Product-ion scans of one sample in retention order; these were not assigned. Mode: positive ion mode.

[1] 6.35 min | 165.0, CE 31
+++ over 50%: 132.0; 133.0. ++ 15 to 50%: 133.9. + up to 15%: 118.0.

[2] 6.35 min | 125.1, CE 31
+++ over 50%: 107.0. + up to 15%: 93.0; 125.0.

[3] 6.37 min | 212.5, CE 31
+++ over 50%: 180.0; 180.9; 195.0. ++ 15 to 50%: 166.1; 169.0; 194.1. + up to 15%: 149.1; 150.1; 167.1; 177.2; 182.0; 184.0; 185.1; 199.0.

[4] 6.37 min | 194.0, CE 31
+++ over 50%: 161.9. ++ 15 to 50%: 149.1. + up to 15%: 147.1; 148.1; 151.1; 163.0; 165.0; 166.1; 175.0; 176.2; 179.2; 180.0.

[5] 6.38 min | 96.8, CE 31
+++ over 50%: 69.2; 79.2. ++ 15 to 50%: 55.2. + up to 15%: 67.3; 68.2.

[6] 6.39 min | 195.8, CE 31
+++ over 50%: 164.1.

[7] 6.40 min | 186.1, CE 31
+++ over 50%: 110.2; 154.0; 167.0. ++ 15 to 50%: 139.1; 143.0; 153.2; 157.1; 168.0; 169.0; 170.0. + up to 15%: 111.1; 140.1; 141.0; 158.0.

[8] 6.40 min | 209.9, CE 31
+++ over 50%: 177.9. + up to 15%: 139.1; 163.0; 164.0; 167.1; 179.9.

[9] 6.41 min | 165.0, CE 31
+++ over 50%: 133.0. ++ 15 to 50%: 132.0. + up to 15%: 118.0; 134.0.

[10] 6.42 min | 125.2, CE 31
+++ over 50%: 107.0. + up to 15%: 93.1; 125.0.

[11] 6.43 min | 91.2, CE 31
+++ over 50%: 62.0; 73.1. ++ 15 to 50%: 72.4; 79.1. + up to 15%: 59.2; 61.1; 74.3.

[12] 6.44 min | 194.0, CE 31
+++ over 50%: 161.9. ++ 15 to 50%: 149.1. + up to 15%: 147.0; 148.2; 150.0; 165.1; 175.0; 176.0; 179.9.

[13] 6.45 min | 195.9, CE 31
+++ over 50%: 164.0.

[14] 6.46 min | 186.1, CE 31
+++ over 50%: 110.0; 167.0; 170.0. ++ 15 to 50%: 139.1; 141.0; 143.0; 153.2; 153.9; 157.1; 168.2; 169.1. + up to 15%: 111.1; 140.1; 149.2.

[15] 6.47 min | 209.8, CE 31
+++ over 50%: 177.9. + up to 15%: 139.1; 163.1; 164.0; 167.1; 177.1; 191.1.

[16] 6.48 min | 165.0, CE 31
+++ over 50%: 133.0. ++ 15 to 50%: 132.0. + up to 15%: 118.1; 134.0.

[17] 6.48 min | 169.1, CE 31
+++ over 50%: 136.9; 141.1; 151.1. ++ 15 to 50%: 123.1; 150.1. + up to 15%: 107.1; 109.1; 125.1; 140.1; 149.0; 152.1.

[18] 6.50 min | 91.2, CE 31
+++ over 50%: 62.9; 73.2. ++ 15 to 50%: 59.1; 75.3; 79.1; 91.2.

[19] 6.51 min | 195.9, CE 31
+++ over 50%: 164.0.

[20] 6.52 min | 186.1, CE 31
+++ over 50%: 110.1; 167.1; 169.0; 170.0. ++ 15 to 50%: 139.1; 141.0; 143.0; 153.9; 157.1; 168.1. + up to 15%: 111.2; 140.1; 149.1; 153.0.

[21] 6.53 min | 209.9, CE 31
+++ over 50%: 177.9. + up to 15%: 163.2; 164.0; 167.1.

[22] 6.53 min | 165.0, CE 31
+++ over 50%: 133.0. ++ 15 to 50%: 132.0; 134.0. + up to 15%: 118.0.

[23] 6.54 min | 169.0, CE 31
+++ over 50%: 137.1; 141.1; 151.1. ++ 15 to 50%: 123.1; 150.2. + up to 15%: 107.1; 109.1; 125.0; 136.1; 140.2; 149.1; 152.0; 155.0.

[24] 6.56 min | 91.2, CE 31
+++ over 50%: 73.1. + up to 15%: 63.2; 72.0; 74.2; 78.1; 79.2.

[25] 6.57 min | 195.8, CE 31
+++ over 50%: 164.0.

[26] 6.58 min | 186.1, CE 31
+++ over 50%: 110.2; 167.1; 170.0. ++ 15 to 50%: 139.1; 143.0; 154.0; 157.1; 168.2; 169.1. + up to 15%: 140.2; 141.1; 149.2; 153.0; 158.1.

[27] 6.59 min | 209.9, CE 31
+++ over 50%: 178.0. + up to 15%: 164.0.

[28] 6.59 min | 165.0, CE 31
+++ over 50%: 133.0. ++ 15 to 50%: 132.0. + up to 15%: 118.0; 134.0.

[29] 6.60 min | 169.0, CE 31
+++ over 50%: 137.0; 141.1; 151.1. ++ 15 to 50%: 123.1; 150.2. + up to 15%: 107.2; 109.2; 125.1; 127.1; 133.1; 136.1; 140.2; 149.0; 152.2.

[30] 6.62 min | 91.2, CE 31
+++ over 50%: 73.1. + up to 15%: 59.1; 61.1; 62.2; 63.1; 70.2; 74.3; 79.2.

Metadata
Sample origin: Rattus norvegicus
MS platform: Thermo Q Exactive Orbitrap
Study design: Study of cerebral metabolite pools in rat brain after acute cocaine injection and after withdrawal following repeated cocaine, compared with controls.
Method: positive mode, reversed phase C18-PFP
Material: brain tissue
Run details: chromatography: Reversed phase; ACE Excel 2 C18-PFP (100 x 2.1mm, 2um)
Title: Cocaine administration and withdrawal
Repository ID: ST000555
